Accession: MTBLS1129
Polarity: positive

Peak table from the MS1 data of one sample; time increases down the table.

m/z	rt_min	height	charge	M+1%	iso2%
520.274	6.88	2.6e4	1	19	-
482.546	6.88	1.9e4	-	-	-
477.230	6.89	2.0e4	-	-	-
538.243	6.89	5.6e3	1	25	35
454.387	6.90	2.9e4	1	27	-
522.322	6.90	1.0e4	2	57	-
562.327	6.90	2.6e4	1	27	10
546.588	6.90	1.9e4	-	-	-
631.329	6.90	1.5e4	1	29	-
487.278	6.90	1.1e4	-	-	-
506.361	6.90	9.5e3	-	-	-
543.342	6.90	9.4e3	2	64	-
282.676	6.90	8.5e3	-	-	-
608.323	6.91	2.9e4	1	32	-
490.328	6.91	2.2e4	1	23	-
184.073	6.91	2.2e4	-	-	-
524.785	6.91	1.5e4	-	-	-
240.099	6.91	1.1e4	-	-	-
290.669	6.91	8.0e3	-	-	-
625.311	6.91	7.8e3	-	-	-
294.187	6.91	5.2e3	2	43	-
323.639	6.91	9.9e3	2	33	-
364.250	6.91	6.9e3	1	21	-
496.344	6.92	5.5e3	-	-	-
614.363	6.94	1.1e4	1	28	-
91.505	6.95	8.1e3	-	-	-
371.767	6.95	5.1e3	-	-	-
277.216	6.95	5.9e3	-	-	-
140.999	6.96	1.1e4	-	-	-
185.115	6.96	5.3e3	-	-	-
759.569	6.96	5.3e3	-	-	-
478.328	6.97	1.9e4	1	23	-
309.203	6.97	8.6e3	1	19	-
343.288	6.97	6.0e3	-	-	-
605.549	6.97	5.0e3	1	43	-
225.911	6.97	8.2e3	-	-	-
115.963	6.97	7.0e3	-	-	-
125.084	6.97	6.7e3	-	-	-
217.107	6.97	5.5e3	-	-	-
422.276	6.98	7.8e3	-	-	-
